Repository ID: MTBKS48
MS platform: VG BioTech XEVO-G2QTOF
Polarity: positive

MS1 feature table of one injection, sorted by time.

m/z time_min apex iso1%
684.203 11.63 3.6e2 -
279.159 11.63 3.6e2 -
361.239 11.64 7.5e2 -
391.277 11.64 5.5e2 -
523.340 11.64 5.0e2 -
400.193 11.64 9.6e2 -
899.592 11.64 4.0e2 -
196.065 11.64 3.4e2 -
234.021 11.65 3.6e2 -
259.168 11.65 3.4e2 -
391.283 11.65 5.8e2 -
941.625 11.65 8.1e2 -
400.199 11.66 7.7e2 -
942.629 11.66 3.9e2 -
361.237 11.66 8.4e2 -
897.622 11.66 4.4e2 -
876.660 11.66 3.7e2 42
898.587 11.66 9.1e2 -
809.560 11.66 4.3e2 -
832.633 11.66 3.9e2 -
88.076 11.66 3.9e2 -
941.611 11.67 7.2e2 -
608.291 11.67 3.5e2 -
712.236 11.67 3.7e2 -
899.591 11.67 4.3e2 -
810.537 11.68 7.4e2 -
855.565 11.68 4.2e2 35
832.632 11.68 3.4e2 -
707.121 11.68 3.3e2 51
854.583 11.68 8.8e2 -
361.244 11.68 4.6e2 -
810.554 11.68 4.8e2 -
788.607 11.69 4.1e2 -
677.451 11.69 5.0e2 -
713.243 11.69 3.4e2 -
811.539 11.69 3.4e2 -
721.491 11.69 8.5e2 -
259.168 11.69 5.4e2 -
684.205 11.69 6.4e2 -
766.509 11.69 4.8e2 -
677.441 11.70 4.6e2 -
721.483 11.70 8.5e2 -
787.454 11.70 7.4e2 -
759.416 11.70 4.4e2 -
196.064 11.70 4.2e2 -
700.569 11.70 3.7e2 -
700.551 11.71 3.9e2 -
608.304 11.71 3.6e2 -
722.486 11.71 3.6e2 -
101.071 11.71 5.0e2 -
400.194 11.71 5.3e2 -
721.466 11.71 4.7e2 -
146.979 11.71 5.1e2 -
766.522 11.72 7.1e2 -
88.075 11.72 3.4e2 -
685.200 11.72 3.3e2 -
407.300 11.72 7.4e2 -
633.431 11.72 7.0e2 -
677.467 11.72 6.4e2 -
788.475 11.72 4.4e2 -
792.548 11.72 8.7e2 -
679.346 11.72 8.7e2 -
612.504 11.72 4.5e2 -
407.294 11.72 4.6e2 -
871.570 11.72 4.0e2 -
769.477 11.73 3.9e2 -
712.223 11.73 3.4e2 41
809.534 11.73 4.7e2 -
766.501 11.73 4.0e2 -
719.391 11.73 5.6e2 -
741.330 11.73 3.9e2 38
612.516 11.73 3.4e2 -
741.343 11.73 5.9e2 -
705.135 11.73 3.7e2 -
684.189 11.73 4.8e2 -
897.609 11.73 3.5e2 -
793.558 11.74 7.9e2 -
171.148 11.74 3.4e2 -
407.304 11.74 4.2e2 29
720.386 11.74 6.8e2 34
581.417 11.74 6.0e2 -
759.428 11.74 4.5e2 -
607.295 11.75 6.6e2 48
259.169 11.75 4.6e2 -
766.534 11.75 3.3e2 -
585.444 11.75 8.0e2 -
464.428 11.75 4.3e2 39
400.202 11.75 5.4e2 -
400.188 11.76 3.4e2 -
685.211 11.76 3.5e2 -
705.130 11.76 3.3e2 -
146.980 11.77 4.4e2 -
401.192 11.77 4.2e2 -
400.196 11.77 8.4e2 -
259.169 11.77 4.8e2 -
234.017 11.78 3.3e2 -
607.288 11.78 5.3e2 -
85.078 11.78 4.3e2 -
196.060 11.79 3.9e2 -
85.076 11.80 5.3e2 -
607.293 11.80 4.6e2 -
872.585 11.80 3.4e2 -
234.017 11.82 3.5e2 -
567.416 11.82 3.4e2 58
871.571 11.83 5.0e2 -
400.202 11.84 5.0e2 -
234.017 11.84 3.8e2 -
171.151 11.84 3.5e2 -
457.272 11.85 5.3e2 23
419.315 11.85 5.1e2 -
795.532 11.86 5.3e2 -
259.173 11.86 5.0e2 -
146.980 11.86 5.0e2 -
407.299 11.86 7.6e2 -
196.064 11.87 7.7e2 -
871.577 11.87 4.4e2 -
400.195 11.88 5.9e2 -
101.071 11.88 4.4e2 -
259.166 11.88 4.3e2 -
401.196 11.88 3.5e2 -
361.234 11.89 6.7e2 -
234.022 11.89 3.6e2 -
796.536 11.89 3.5e2 -
795.544 11.90 4.5e2 -
607.299 11.90 3.8e2 -
259.170 11.91 4.0e2 -
407.298 11.91 7.1e2 -
259.173 11.91 4.0e2 -
871.555 11.91 3.9e2 -
871.573 11.92 4.4e2 77
607.284 11.92 3.9e2 -
457.272 11.93 3.8e2 44
361.235 11.93 8.2e2 -
196.064 11.93 8.9e2 -
401.190 11.93 3.8e2 -
321.318 11.96 9.6e2 -
88.076 11.96 4.0e2 -
259.170 11.97 4.3e2 -
234.961 11.97 3.9e2 -
171.151 11.97 3.7e2 -
196.067 11.98 6.0e2 -
871.581 11.99 4.1e2 -
401.189 11.99 3.4e2 -
101.070 12.00 3.8e2 -
85.076 12.01 5.6e2 -
321.319 12.01 3.8e2 -
196.064 12.01 9.2e2 -
610.173 12.01 4.9e2 -
612.190 12.02 5.5e2 -
639.217 12.02 5.8e2 60
234.024 12.02 3.4e2 -
339.340 12.03 6.1e2 -
613.190 12.03 3.4e2 49
638.218 12.03 9.8e2 62
632.113 12.03 4.6e2 -
407.292 12.03 3.8e2 -
400.196 12.03 6.7e2 -
612.198 12.03 5.5e2 -
633.109 12.03 5.1e2 -
787.470 12.04 4.7e2 -
792.553 12.04 5.0e2 -
234.019 12.04 4.6e2 -
614.483 12.04 3.3e2 -
361.233 12.04 7.7e2 -
196.062 12.04 6.7e2 -
640.218 12.05 4.7e2 -
612.188 12.05 9.3e2 -
631.117 12.05 8.5e2 -
814.499 12.05 7.9e2 45
613.480 12.05 6.3e2 -
632.115 12.05 6.0e2 -
815.492 12.05 4.0e2 -
407.304 12.05 6.9e2 -
820.587 12.05 5.0e2 -
633.113 12.06 5.4e2 38
85.078 12.06 3.7e2 -
639.214 12.06 7.6e2 -
361.239 12.07 7.3e2 -
792.573 12.07 3.3e2 -
813.476 12.07 7.1e2 45
632.110 12.07 6.8e2 -
813.499 12.07 9.4e2 -
631.111 12.07 9.6e2 -
640.211 12.07 6.1e2 -
885.569 12.08 6.8e2 55
101.072 12.08 4.1e2 -
234.023 12.08 4.0e2 -
611.193 12.08 6.4e2 -
407.299 12.08 6.2e2 -
234.967 12.09 3.3e2 -
886.555 12.09 6.3e2 -
101.069 12.09 3.6e2 -
361.237 12.09 7.7e2 -
407.291 12.10 6.5e2 -
633.105 12.10 3.5e2 -
400.202 12.10 4.3e2 -
196.063 12.10 8.7e2 -
638.207 12.11 4.3e2 -
234.024 12.12 4.5e2 -
85.076 12.12 4.8e2 -
234.961 12.12 3.4e2 -
259.170 12.13 7.1e2 -
146.984 12.13 4.3e2 -
279.101 12.13 6.4e2 -
923.508 12.13 4.3e2 63
886.577 12.13 3.5e2 -
102.129 12.14 7.2e2 -
407.299 12.14 8.1e2 -
259.177 12.14 3.4e2 -
234.017 12.14 6.0e2 -
925.616 12.14 5.0e2 -
885.575 12.14 4.4e2 -
925.638 12.15 3.5e2 52
400.199 12.15 5.0e2 -
234.024 12.15 3.5e2 -
887.551 12.16 3.5e2 -
407.298 12.16 7.5e2 -
886.556 12.16 8.7e2 -
338.343 12.16 5.2e2 -
259.167 12.17 4.6e2 -
925.602 12.17 3.8e2 -
925.629 12.17 7.1e2 50
881.596 12.17 7.2e2 29
234.023 12.18 4.6e2 -
837.572 12.18 4.7e2 -
881.579 12.18 4.2e2 -
882.605 12.19 3.5e2 -
146.980 12.19 4.1e2 -
236.963 12.19 3.6e2 -
886.549 12.20 7.8e2 45
88.074 12.20 3.4e2 -
85.078 12.20 4.7e2 -
793.546 12.20 4.1e2 -
170.095 12.20 3.3e2 -
234.959 12.21 3.5e2 -
407.300 12.21 6.0e2 -
400.193 12.21 4.7e2 -
88.076 12.21 4.0e2 -
279.088 12.21 6.0e2 -
407.293 12.21 7.4e2 -
146.980 12.21 4.6e2 -
279.100 12.22 4.7e2 -
234.021 12.23 4.5e2 -
361.242 12.23 6.7e2 -
280.097 12.23 3.3e2 -
885.543 12.24 7.4e2 -
234.023 12.24 3.6e2 -
885.563 12.24 8.7e2 -
101.070 12.25 3.6e2 -
234.964 12.25 3.4e2 -
361.235 12.25 9.3e2 -
279.090 12.26 8.3e2 -
236.964 12.26 3.9e2 -
407.290 12.27 3.6e2 -
338.343 12.27 5.2e2 -
146.981 12.27 4.8e2 -
236.969 12.27 3.3e2 -
400.203 12.28 3.7e2 -
361.239 12.28 7.4e2 -
234.968 12.29 3.5e2 -
101.073 12.29 3.8e2 -
259.173 12.29 3.5e2 -
407.298 12.30 6.9e2 -
383.219 12.30 4.5e2 -
236.962 12.30 4.3e2 -
259.168 12.31 5.8e2 -
361.242 12.31 8.7e2 36
400.195 12.31 5.0e2 -
407.293 12.32 4.9e2 -
259.173 12.32 4.6e2 -
708.525 12.32 3.3e2 -
361.234 12.33 7.9e2 -
234.960 12.33 3.8e2 -
407.300 12.33 7.6e2 13
234.967 12.35 4.4e2 -
236.964 12.36 3.5e2 -
259.174 12.36 5.3e2 -
171.147 12.36 3.3e2 -
708.508 12.37 5.4e2 -
429.374 12.37 6.6e2 -
361.230 12.37 4.5e2 -
429.367 12.38 7.6e2 -
234.020 12.38 5.5e2 -
236.964 12.38 4.3e2 -
259.165 12.39 4.2e2 -
708.516 12.39 3.7e2 -
171.148 12.39 4.4e2 -
407.294 12.40 5.6e2 -
234.023 12.40 4.5e2 -
338.346 12.40 3.3e2 -
236.964 12.42 4.0e2 -
234.022 12.43 5.0e2 -
146.979 12.43 3.3e2 -
361.233 12.43 8.2e2 -
85.077 12.43 4.8e2 -
400.194 12.43 5.1e2 -
407.299 12.44 7.2e2 -
234.963 12.45 4.1e2 -
361.233 12.45 6.7e2 -
236.961 12.46 5.4e2 -
88.076 12.46 3.5e2 -
234.962 12.49 4.4e2 -
338.344 12.49 3.4e2 -
236.966 12.49 3.9e2 -
171.149 12.50 4.2e2 -
234.019 12.50 6.2e2 -
287.166 12.50 3.6e2 -
280.095 12.52 3.6e2 -
407.298 12.52 6.8e2 -
234.966 12.52 3.4e2 -
400.195 12.54 5.0e2 -
236.968 12.55 4.4e2 -
88.076 12.56 3.4e2 -
259.172 12.56 4.4e2 -
234.018 12.57 8.8e2 -
104.108 12.57 4.0e2 -
259.166 12.57 3.5e2 -
407.291 12.58 3.5e2 -
206.017 12.58 4.9e2 -
145.985 12.58 7.9e2 -
192.986 12.58 4.1e2 -
234.014 12.58 9.2e2 -
105.954 12.58 7.3e2 -
147.983 12.58 3.7e2 -
205.039 12.59 5.9e2 -
104.107 12.59 4.6e2 -
85.076 12.60 4.9e2 -
204.017 12.60 8.6e2 -
234.019 12.61 6.7e2 -
407.302 12.61 3.9e2 -
234.026 12.61 3.9e2 -
190.988 12.61 5.1e2 -
234.009 12.62 4.5e2 -
204.023 12.62 4.2e2 -
105.955 12.63 3.8e2 -
407.296 12.64 5.0e2 -
397.385 12.65 3.5e2 39
204.023 12.65 4.6e2 -
145.982 12.67 3.4e2 -
280.099 12.67 4.0e2 -
259.166 12.67 3.8e2 -
407.298 12.68 7.6e2 -
206.016 12.68 3.8e2 -
234.016 12.69 7.8e2 -
162.995 12.70 3.3e2 -
553.388 12.70 4.1e2 -
553.380 12.70 4.0e2 -
271.978 12.71 3.3e2 -
383.222 12.71 4.1e2 -
85.076 12.72 4.5e2 -
101.072 12.72 3.3e2 -
88.076 12.72 6.2e2 -
383.215 12.72 4.2e2 -
361.233 12.73 5.1e2 -
279.089 12.73 7.5e2 -
361.237 12.74 6.0e2 32
653.475 12.74 3.7e2 -
145.985 12.74 5.7e2 -
383.217 12.75 4.9e2 -
105.953 12.75 7.3e2 -
122.924 12.75 3.8e2 -
361.241 12.75 6.2e2 -
259.172 12.75 4.0e2 -
204.019 12.75 8.3e2 -
190.988 12.75 4.5e2 -
88.077 12.76 8.3e2 -
407.299 12.76 5.2e2 -
101.071 12.76 4.9e2 -
818.502 12.76 5.1e2 -
201.976 12.76 5.0e2 -
172.985 12.76 3.9e2 -
180.004 12.76 9.8e2 -
969.561 12.76 8.3e2 59
145.979 12.76 7.8e2 -
932.626 12.76 7.7e2 -
947.501 12.76 7.2e2 -
313.905 12.76 6.9e2 -
186.017 12.76 6.7e2 -
226.012 12.76 5.9e2 -
354.932 12.76 5.3e2 -
989.528 12.76 5.2e2 45
397.385 12.76 4.4e2 -
955.553 12.76 9.0e2 -
175.119 12.76 9.0e2 -
100.957 12.76 7.5e2 -
956.584 12.76 7.1e2 -
926.569 12.76 7.1e2 -
147.952 12.76 6.9e2 -
818.512 12.76 6.0e2 -
968.533 12.76 5.4e2 -
181.013 12.76 5.1e2 -
532.362 12.76 5.1e2 -
970.604 12.76 5.0e2 -
983.536 12.76 4.4e2 -
802.538 12.76 4.3e2 -
131.128 12.76 4.2e2 -
1088.643 12.76 4.1e2 -
92.504 12.76 3.3e2 -
959.555 12.77 9.8e2 -
114.017 12.77 9.2e2 -
